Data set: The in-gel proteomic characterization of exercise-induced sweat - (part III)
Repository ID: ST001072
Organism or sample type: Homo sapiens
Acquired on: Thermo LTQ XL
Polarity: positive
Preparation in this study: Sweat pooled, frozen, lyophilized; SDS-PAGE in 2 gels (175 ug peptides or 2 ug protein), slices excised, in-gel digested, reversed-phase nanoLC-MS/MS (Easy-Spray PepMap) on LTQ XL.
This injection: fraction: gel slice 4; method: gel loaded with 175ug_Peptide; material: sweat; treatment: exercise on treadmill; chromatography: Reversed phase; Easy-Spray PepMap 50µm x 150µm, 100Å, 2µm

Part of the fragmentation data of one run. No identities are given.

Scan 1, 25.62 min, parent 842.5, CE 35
254.1,58  255.2,145  272.1,169  282.0,65  306.1,56  353.1,85  368.2,61  385.3,66  436.1,465  454.2,198  472.3,122  508.3,59  535.2,262  553.3,225  571.4,129  672.5,61  780.5,96  798.6,658  807.6,60  812.6,211  824.5,999  825.6,164

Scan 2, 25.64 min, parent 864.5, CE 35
410.3,34  664.5,55  690.4,51  708.4,662  760.6,35  786.6,24  802.5,74  803.9,136  804.6,400  820.6,279  822.5,24  828.5,41  834.6,52  846.5,999  847.6,60

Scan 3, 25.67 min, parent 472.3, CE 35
140.0,65  158.1,94  175.2,179  211.7,30  212.3,130  254.3,137  255.2,999  272.1,441  280.1,85  385.4,35  426.2,50  428.1,34  430.2,32  436.2,68  437.2,46  439.9,56  442.3,211  453.3,54  454.2,348  455.2,158  462.7,67  463.3,46

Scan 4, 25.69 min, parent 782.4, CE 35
298.1,217  316.1,141  333.2,965  334.1,191  414.2,205  432.1,454  444.1,293  450.3,296  480.3,607  489.3,208  551.3,142  572.2,139  573.3,165  591.3,435  600.3,443  608.4,685  618.3,795  636.3,999  668.3,165  746.3,266  747.3,306  764.4,997

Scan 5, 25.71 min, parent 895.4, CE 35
761.4,46  777.4,81  780.9,31  791.3,516  803.3,21  807.6,34  820.8,36  821.5,80  828.4,23  833.3,67  834.3,21  835.4,95  850.8,255  851.4,999  859.3,33  865.3,24  875.2,35  876.7,100  877.5,127

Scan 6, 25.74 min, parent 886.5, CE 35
771.9,25  812.6,34  824.6,32  825.6,23  826.5,30  842.5,999  850.2,48  856.3,27  866.3,37  867.3,20  867.9,68  868.5,70  869.3,21

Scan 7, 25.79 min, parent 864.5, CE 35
410.3,28  664.5,49  690.5,46  708.5,627  760.5,27  786.5,22  802.5,71  803.9,104  804.6,398  805.6,23  820.5,307  822.6,21  827.9,25  828.6,51  834.1,24  834.8,36  846.5,999  847.6,63

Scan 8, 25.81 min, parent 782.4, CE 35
298.1,122  333.2,708  334.2,132  432.2,283  444.2,142  450.1,218  480.2,424  489.3,144  572.3,191  573.3,122  591.4,377  600.3,328  608.3,438  618.3,543  636.2,673  668.2,143  746.1,182  747.4,216  749.8,107  762.2,121  764.2,999  765.3,117

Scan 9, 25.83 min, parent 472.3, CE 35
140.0,60  158.0,98  175.1,203  212.1,115  254.3,125  255.2,999  272.2,403  280.3,64  414.9,30  426.1,65  427.2,57  430.2,40  436.1,77  437.3,45  439.8,91  442.2,240  451.9,33  453.2,45  454.2,430  455.2,220  462.7,74  463.6,32

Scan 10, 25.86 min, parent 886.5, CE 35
771.9,45  812.5,52  824.3,41  825.4,32  826.5,36  842.5,999  847.8,23  850.2,64  856.4,22  865.6,22  866.4,26  867.4,52  868.3,129  869.2,40

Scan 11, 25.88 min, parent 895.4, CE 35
761.5,48  777.5,79  780.7,55  790.7,106  791.4,465  807.4,61  821.4,71  833.4,55  834.5,33  835.5,108  850.9,292  851.5,999  858.7,38  859.3,41  863.0,23  864.2,37  865.2,40  874.9,36  876.6,134  877.5,184

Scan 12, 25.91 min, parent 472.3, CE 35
140.1,79  158.1,103  175.1,227  212.1,176  254.2,98  255.1,999  272.1,420  280.1,84  426.1,65  427.0,91  428.0,54  429.0,44  436.2,74  440.0,137  441.8,47  442.4,222  452.1,42  453.3,55  454.1,539  455.1,217  456.9,39  462.9,111

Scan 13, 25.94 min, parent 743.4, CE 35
255.2,201  272.1,156  320.2,130  337.0,126  436.2,127  454.3,103  472.3,58  628.8,113  629.8,52  664.5,62  697.0,75  699.5,469  705.0,63  706.9,145  708.1,79  710.8,153  711.8,53  714.0,50  722.9,79  724.8,328  725.6,999  726.6,127

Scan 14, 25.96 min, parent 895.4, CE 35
761.4,42  777.5,57  780.9,43  790.6,32  791.5,387  807.3,55  821.4,68  833.3,56  834.6,36  835.4,60  851.4,999  858.5,45  859.3,58  864.4,31  865.4,28  875.2,21  876.3,77  877.2,201

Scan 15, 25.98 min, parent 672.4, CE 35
255.1,252  270.1,76  272.3,107  472.3,74  557.3,51  558.0,116  593.4,55  610.6,68  625.8,63  628.4,999  633.5,55  635.9,130  636.9,85  637.6,58  639.9,138  641.1,76  642.3,74  651.9,196  652.9,61  653.9,377  654.7,377  655.4,206

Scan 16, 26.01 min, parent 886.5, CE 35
771.7,56  812.6,52  824.4,38  825.4,35  826.4,53  842.5,999  850.0,80  850.9,21  855.6,23  856.6,36  866.0,50  866.8,40  867.5,65  868.2,80  868.9,90

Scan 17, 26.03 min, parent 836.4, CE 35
625.0,34  708.3,26  720.4,51  721.7,81  746.4,277  758.5,48  775.6,31  776.4,45  788.1,69  789.8,26  791.8,35  792.7,30  797.8,25  800.2,138  803.8,41  804.7,35  806.4,999  813.7,38  814.5,125  816.0,70  817.3,87  818.4,927

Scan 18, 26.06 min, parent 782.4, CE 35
298.2,259  333.2,829  414.2,221  432.1,428  450.2,312  480.3,662  489.3,243  501.2,182  572.2,228  573.3,183  591.3,399  600.2,599  608.4,623  618.2,677  636.2,972  667.8,311  745.8,227  746.6,211  747.5,283  763.2,310  763.9,501  764.6,999

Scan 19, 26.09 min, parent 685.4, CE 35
494.0,38  496.9,30  497.5,22  508.8,26  513.6,25  539.4,133  540.5,49  549.1,27  557.4,999  570.8,60  593.9,26  641.0,43  641.7,27  648.8,89  652.9,80  655.4,24  657.7,22  664.9,69  666.9,252  667.5,126  668.4,178  676.0,36

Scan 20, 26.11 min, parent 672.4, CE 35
255.1,339  272.3,171  385.3,79  557.8,169  577.9,58  581.3,93  593.5,68  611.7,102  612.7,57  625.9,123  628.4,999  636.0,229  637.4,125  639.9,188  641.0,67  642.3,127  649.7,53  652.0,249  653.7,393  654.5,593  655.5,214  663.1,66

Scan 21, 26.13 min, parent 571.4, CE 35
212.1,74  255.2,286  272.2,94  368.3,76  456.8,76  458.0,170  478.1,93  526.8,63  527.5,72  534.3,102  535.1,175  536.1,122  538.8,125  539.8,107  541.3,189  551.0,120  552.4,173  553.2,999  554.1,476  556.2,63  561.8,106  562.8,65

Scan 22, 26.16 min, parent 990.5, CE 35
779.3,21  875.7,23  926.5,999  954.1,22  972.4,55

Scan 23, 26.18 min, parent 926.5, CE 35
651.5,31  680.4,27  694.5,22  698.4,999  752.3,33  811.8,94  812.7,27  865.4,29  866.3,76  881.1,26  882.3,62  884.6,25  887.5,55  890.1,175  892.4,28  893.8,32  895.0,30  905.7,84  906.7,57  907.9,266  908.8,183  909.6,49

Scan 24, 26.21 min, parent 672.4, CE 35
255.1,284  270.2,83  272.3,132  557.7,197  577.9,65  594.0,67  625.9,92  628.5,999  634.0,85  636.0,305  637.3,131  640.0,297  640.9,71  642.2,129  649.7,75  651.9,348  653.2,98  653.9,539  654.6,670  655.5,188  656.6,111  662.7,107

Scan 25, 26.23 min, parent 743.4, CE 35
255.2,167  272.2,117  320.3,151  337.1,116  436.2,205  454.3,141  628.7,273  629.8,84  681.2,103  696.7,130  698.9,88  699.6,420  704.8,91  706.9,258  710.9,204  712.3,133  713.4,139  723.0,103  724.3,170  725.1,999  725.7,781  726.6,191

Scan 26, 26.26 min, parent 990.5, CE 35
779.3,22  875.8,23  926.5,999  953.9,27  972.2,72  973.2,27

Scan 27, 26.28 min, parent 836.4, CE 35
625.0,51  708.3,36  721.8,110  722.8,39  746.5,328  758.3,71  775.8,59  776.5,61  788.3,83  789.9,38  791.6,53  798.2,54  799.8,123  800.6,111  803.7,73  805.9,181  806.5,999  813.6,40  815.6,39  816.3,64  817.5,294  818.5,998

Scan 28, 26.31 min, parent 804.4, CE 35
490.3,62  630.4,30  635.3,29  646.4,38  653.5,30  658.4,32  676.3,999  689.7,70  744.4,59  758.0,30  759.4,28  760.4,91  765.8,28  767.9,92  768.9,32  771.9,62  773.0,40  774.4,44  784.2,65  785.2,46  785.9,218  786.7,178

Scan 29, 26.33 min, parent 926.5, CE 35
651.3,32  680.4,29  681.4,33  698.6,999  811.3,32  812.0,76  861.6,43  863.0,34  865.5,29  866.3,61  879.5,45  881.8,30  882.5,50  887.8,53  890.1,185  893.8,42  894.9,31  905.7,87  906.8,48  907.6,126  908.4,269  909.3,103

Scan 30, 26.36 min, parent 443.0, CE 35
156.0,60  178.1,52  200.1,369  232.0,113  265.2,459  266.1,999  267.1,53  323.0,183  336.1,147  351.9,59  399.0,78  406.4,69  410.0,280  411.1,117  413.1,60  423.2,52  424.2,394  425.0,558  426.0,642  428.2,55  433.4,125  434.4,74
